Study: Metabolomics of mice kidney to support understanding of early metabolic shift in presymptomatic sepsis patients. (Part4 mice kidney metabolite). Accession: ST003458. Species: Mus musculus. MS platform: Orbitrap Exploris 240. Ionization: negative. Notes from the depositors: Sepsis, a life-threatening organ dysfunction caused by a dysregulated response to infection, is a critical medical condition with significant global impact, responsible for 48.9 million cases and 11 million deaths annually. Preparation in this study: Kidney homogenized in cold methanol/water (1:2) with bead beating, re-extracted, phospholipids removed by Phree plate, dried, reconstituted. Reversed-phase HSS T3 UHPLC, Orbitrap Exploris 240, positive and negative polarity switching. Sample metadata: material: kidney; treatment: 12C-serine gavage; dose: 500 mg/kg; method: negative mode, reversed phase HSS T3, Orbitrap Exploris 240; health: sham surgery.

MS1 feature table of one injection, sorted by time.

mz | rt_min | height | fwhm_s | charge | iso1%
163.847 | 2.76 | 2.3e5 | 10 | - | -
209.834 | 2.76 | 1.9e5 | 11 | - | -
187.874 | 2.76 | 1.8e5 | 10 | - | -
238.875 | 2.76 | 1.4e5 | 10 | - | -
293.885 | 2.76 | 1.1e5 | 10 | - | -
148.879 | 2.76 | 9.9e4 | 12 | - | -
265.890 | 2.76 | 9.7e4 | 10 | - | -
123.878 | 2.76 | 9.6e4 | 11 | - | -
248.904 | 2.76 | 8.6e4 | 10 | - | -
303.913 | 2.76 | 7.9e4 | 10 | - | -
210.879 | 2.76 | 7.0e4 | 10 | - | -
230.843 | 2.76 | 5.9e4 | 10 | - | -
242.887 | 2.76 | 5.9e4 | 10 | - | -
155.910 | 2.76 | 5.4e4 | 11 | - | -
157.863 | 2.76 | 5.1e4 | 9 | - | -
133.907 | 2.77 | 1.1e5 | 11 | - | -
275.919 | 2.77 | 1.0e5 | 9 | - | -
220.909 | 2.77 | 6.2e4 | 10 | - | -
285.853 | 2.77 | 5.3e4 | 10 | - | -
102.934 | 2.78 | 8.2e4 | 10 | - | -
122.894 | 2.78 | 5.1e4 | 10 | - | -
267.146 | 2.80 | 8.2e4 | 4 | - | -
91.912 | 2.80 | 8.1e4 | 10 | - | -
252.916 | 2.80 | 6.1e4 | 10 | - | -
118.993 | 2.82 | 7.2e4 | 5 | - | -
407.908 | 2.86 | 6.1e4 | 4 | 1 | 16
305.988 | 2.86 | 5.8e4 | 6 | - | -
279.030 | 2.86 | 5.5e4 | 4 | - | -
291.920 | 2.87 | 2.7e5 | 5 | 1 | 8
325.900 | 2.87 | 1.3e5 | 5 | 1 | 8
365.942 | 2.87 | 1.3e5 | 6 | 1 | 9
295.959 | 2.87 | 9.2e4 | 6 | - | -
320.961 | 2.87 | 7.6e4 | 5 | - | -
253.965 | 2.87 | 5.8e4 | 6 | - | -
263.994 | 2.87 | 5.1e4 | 6 | - | -
116.929 | 2.88 | 2.5e5 | 4 | - | -
310.932 | 2.88 | 2.0e5 | 5 | 1 | 10
285.931 | 2.88 | 1.6e5 | 5 | 1 | 9
323.903 | 2.88 | 1.4e5 | 5 | - | -
375.971 | 2.88 | 7.0e4 | 5 | - | -
101.934 | 2.93 | 5.2e4 | 4 | - | -
116.929 | 2.94 | 3.1e5 | 8 | - | -
157.863 | 3.02 | 5.8e4 | 55 | - | -
245.114 | 3.06 | 3.9e5 | 5 | 1 | 12
257.914 | 3.06 | 5.6e4 | 91 | - | -
332.031 | 3.09 | 9.1e4 | 5 | - | -
311.974 | 3.09 | 8.5e4 | 4 | - | -
322.002 | 3.09 | 7.3e4 | 5 | - | -
102.934 | 3.17 | 7.8e4 | 14 | - | -
116.929 | 3.18 | 3.2e5 | 10 | - | -
317.937 | 3.18 | 8.9e4 | 5 | - | -
129.936 | 3.20 | 4.0e5 | 14 | - | -
144.923 | 3.20 | 2.0e5 | 4 | - | -
173.926 | 3.20 | 1.7e5 | 9 | - | -
85.947 | 3.20 | 1.2e5 | 10 | - | -
119.908 | 3.20 | 1.1e5 | 3 | - | -
101.934 | 3.20 | 7.5e4 | 3 | - | -
115.921 | 3.20 | 6.8e4 | 3 | - | -
134.895 | 3.20 | 6.1e4 | 3 | - | -
99.926 | 3.20 | 6.0e4 | 3 | - | -
155.910 | 3.20 | 5.5e4 | 67 | - | -
189.871 | 3.21 | 1.3e5 | 57 | - | -
102.934 | 3.22 | 8.7e4 | 8 | - | -
148.919 | 3.22 | 5.3e4 | 191 | - | -
133.907 | 3.23 | 1.3e5 | 77 | - | -
100.934 | 3.28 | 4.1e5 | 8 | - | -
283.856 | 3.28 | 8.7e4 | 56 | - | -
242.887 | 3.28 | 7.1e4 | 55 | - | -
116.929 | 3.30 | 2.8e5 | 14 | - | -
293.885 | 3.30 | 1.3e5 | 55 | - | -
303.913 | 3.30 | 9.7e4 | 67 | - | -
171.879 | 3.30 | 5.1e4 | 55 | - | -
102.934 | 3.37 | 8.5e4 | 5 | - | -
245.114 | 3.37 | 6.8e4 | 8 | - | -
68.996 | 3.38 | 4.2e5 | 11 | - | -
249.091 | 3.38 | 1.1e5 | 6 | - | -
125.899 | 3.38 | 6.7e4 | 81 | - | -
173.987 | 3.40 | 7.1e4 | 5 | - | -
100.934 | 3.41 | 2.4e5 | 3 | - | -
240.872 | 3.42 | 5.4e4 | 55 | - | -
213.873 | 3.44 | 1.1e5 | 57 | - | -
285.853 | 3.44 | 5.2e4 | 55 | - | -
223.902 | 3.45 | 1.4e5 | 67 | - | -
148.879 | 3.45 | 1.0e5 | 67 | - | -
102.934 | 3.45 | 9.0e4 | 6 | - | -
210.879 | 3.45 | 7.0e4 | 56 | - | -
244.130 | 3.51 | 1.3e5 | 5 | 1 | 10
116.929 | 3.53 | 2.9e5 | 10 | - | -
352.853 | 3.53 | 8.1e4 | 58 | - | -
226.900 | 3.53 | 7.6e4 | 57 | - | -
309.856 | 3.53 | 5.2e4 | 69 | - | -
203.104 | 3.55 | 6.8e4 | 5 | - | -
173.093 | 3.56 | 1.9e5 | 5 | 1 | 8
219.863 | 3.58 | 2.0e5 | 57 | - | -
199.899 | 3.58 | 1.9e5 | 68 | - | -
129.867 | 3.58 | 1.6e5 | 68 | - | -
265.890 | 3.58 | 1.1e5 | 55 | - | -
275.919 | 3.58 | 1.1e5 | 67 | - | -
91.912 | 3.58 | 9.5e4 | 67 | - | -
500.784 | 3.58 | 5.3e4 | 45 | - | -
